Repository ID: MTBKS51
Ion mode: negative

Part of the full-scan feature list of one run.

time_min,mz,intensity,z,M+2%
17.06,889.671,7.5e1,-,-
17.07,100.931,2.4e2,-,-
17.07,200.857,8.3e1,-,-
17.08,480.319,3.2e2,-,-
17.09,1063.775,5.8e2,-,-
17.09,1078.784,7.8e1,-,-
17.10,670.516,1.0e2,-,-
17.10,931.691,7.8e1,-,-
17.12,1035.773,1.3e2,-,-
17.12,930.694,1.1e2,1,42
17.12,1049.764,7.3e1,-,-
17.13,481.329,9.6e2,1,-
17.13,495.330,1.2e2,-,-
17.13,787.541,8.5e1,-,-
17.13,831.609,6.9e1,-,-
17.15,571.375,1.1e2,-,-
17.16,195.811,1.1e2,-,-
17.16,1077.772,1.1e2,-,-
17.16,437.337,1.1e2,-,-
17.16,685.510,8.5e1,-,-
17.17,527.445,4.0e2,1,-
17.17,263.164,8.6e1,-,-
17.17,199.808,6.2e1,-,-
17.18,451.348,1.3e3,-,-
17.18,1036.772,9.5e1,-,-
17.19,685.496,7.8e1,-,-
17.19,1066.785,7.8e1,-,-
17.20,919.684,6.9e1,-,-
17.23,669.519,1.3e3,1,16
17.23,437.344,8.5e1,-,-
17.24,1078.786,9.2e1,-,-
17.24,873.654,7.1e1,-,-
17.24,725.547,6.1e1,-,-
17.25,479.343,3.4e2,-,-
17.25,480.338,1.0e2,-,-
17.25,847.624,6.5e1,-,-
17.27,713.508,8.6e1,-,-
17.28,135.894,8.2e1,-,-
17.28,859.635,7.9e1,-,-
17.28,845.611,1.0e2,1,-
17.30,916.688,2.5e2,-,-
17.31,795.604,6.3e1,-,-
17.32,944.700,6.1e1,-,-
17.33,930.721,1.0e2,-,-
17.34,437.344,8.4e1,-,-
17.34,859.622,7.0e1,-,-
17.34,1036.777,9.1e1,-,-
17.36,1065.781,1.7e2,-,-
17.36,900.659,1.1e2,-,-
17.36,466.342,1.0e2,-,-
17.37,781.620,6.8e1,-,-
17.37,927.692,6.3e1,-,-
17.37,1021.742,6.2e1,-,-
17.38,697.512,5.4e2,1,-
17.38,195.812,1.0e2,-,-
17.38,741.509,6.8e1,-,-
17.38,957.714,6.3e1,-,-
17.39,943.699,8.0e1,-,-
17.39,467.318,2.1e2,1,-
17.39,641.485,1.0e2,1,-
17.39,955.715,6.9e1,-,-
17.40,899.660,1.5e2,-,-
17.40,903.676,1.4e2,1,-
17.40,685.507,8.6e1,-,-
17.41,915.668,7.6e2,1,45
17.41,115.916,4.5e2,-,-
17.42,873.664,1.0e2,-,-
17.42,263.162,8.4e1,-,-
17.42,437.338,7.1e1,-,-
17.44,889.672,1.3e2,-,-
17.45,925.689,6.5e1,-,-
17.45,699.508,8.6e1,-,-
17.45,452.350,6.8e1,-,-
17.45,711.520,6.1e1,-,-
17.46,885.672,6.9e2,1,-
17.46,199.805,8.2e1,-,-
17.47,467.325,1.2e2,-,-
17.48,888.672,2.6e2,-,-
17.49,871.660,1.6e2,-,-
17.50,931.678,9.0e1,1,-
17.50,845.623,6.4e1,1,-
17.51,197.808,1.5e2,-,-
17.51,873.661,1.1e2,-,-
17.51,927.698,6.2e1,-,-
17.52,872.657,1.1e2,-,-
17.52,977.695,8.6e1,-,-
17.52,713.515,7.7e1,-,-
17.53,466.360,1.4e2,-,-
17.54,901.679,5.4e2,-,-
17.54,655.507,8.1e1,-,-
17.55,929.696,2.0e2,1,-
17.55,903.683,1.7e2,1,-
17.56,199.805,7.0e1,-,-
17.56,495.328,6.1e1,-,-
17.57,669.488,8.0e2,1,17
17.57,902.683,3.3e2,-,-
17.57,199.808,6.9e1,-,-
17.60,685.514,2.9e2,1,22
17.61,529.424,2.5e2,1,-
17.61,134.863,2.1e2,-,-
17.61,465.336,1.7e2,-,-
17.61,871.654,1.0e2,-,-
17.61,223.800,9.5e1,-,-
17.61,123.901,8.1e1,-,-
17.61,125.900,7.5e1,-,-
17.61,132.866,2.1e2,-,-
17.61,136.864,1.0e2,-,-
17.63,978.698,7.2e1,-,-
17.64,405.263,9.9e1,1,-
17.64,234.819,6.0e1,-,-
17.66,711.522,7.1e1,-,-
17.66,929.712,2.0e2,-,-
17.67,899.669,7.6e1,1,-
17.68,160.842,7.2e1,-,-
17.68,978.713,6.1e1,-,-
17.69,697.478,1.7e3,1,16
17.69,930.713,1.3e2,-,-
17.70,719.466,1.0e2,-,-
17.71,481.328,9.3e1,-,-
17.71,904.681,7.2e1,-,-
17.71,711.514,6.1e1,-,-
17.72,481.335,8.0e1,1,-
17.72,135.894,7.8e1,-,-
17.72,655.496,8.5e1,-,-
17.72,931.705,8.4e1,-,-
17.72,1036.776,8.2e1,-,-
17.74,134.889,4.3e2,-,-
17.74,613.424,1.5e2,-,-
17.74,1065.771,7.6e1,-,-
17.75,684.509,1.4e2,-,-
17.75,263.162,8.5e1,-,-
17.76,887.675,5.6e2,-,-
17.77,871.666,7.9e1,1,-
17.77,136.890,2.2e2,-,-
17.77,263.166,9.2e1,-,-
17.78,888.688,3.6e2,1,-
17.78,707.510,7.3e1,-,-
17.79,451.332,1.3e2,-,-
17.82,138.865,6.8e2,-,-
17.82,140.867,3.5e2,-,-
17.82,114.939,1.9e2,-,-
17.82,183.862,1.3e2,-,-
17.82,171.835,1.1e2,-,-
17.82,137.874,9.6e1,-,-
17.82,147.903,7.2e1,-,-
17.82,139.871,6.9e1,-,-
17.82,157.931,6.1e1,-,-
17.83,172.825,1.2e3,-,-
17.83,174.826,6.6e2,-,-
17.83,173.835,1.2e2,-,-
17.83,176.827,2.1e2,-,-
17.83,314.735,1.5e2,-,-
17.83,308.698,1.4e2,-,-
17.84,304.706,2.0e2,-,-
17.84,115.919,7.0e1,-,-
17.86,164.832,5.7e2,-,-
17.86,201.802,3.5e2,-,-
17.86,158.845,1.8e2,-,-
17.86,166.834,1.1e2,-,-
17.86,198.813,7.2e1,-,-
17.86,271.738,6.2e1,-,-
17.87,267.741,1.0e2,-,-
17.87,196.813,6.4e1,-,-
17.88,269.738,1.1e2,-,-
17.90,279.765,6.4e1,-,-
17.91,126.880,1.1e2,-,-
17.91,128.878,7.2e1,-,-
17.93,287.798,6.6e1,-,-
17.94,136.872,8.0e1,-,-
17.97,180.899,7.0e1,-,-
17.97,136.911,6.3e1,-,-
17.99,102.948,1.1e2,-,-
17.99,217.860,6.8e1,-,-
18.03,190.927,9.8e1,-,-
18.03,146.937,8.1e1,-,-
18.05,263.864,8.7e1,-,-
18.05,262.857,7.3e1,-,-
18.06,307.854,7.1e1,-,-
18.09,263.868,7.3e1,-,-
18.10,173.871,7.7e1,-,-
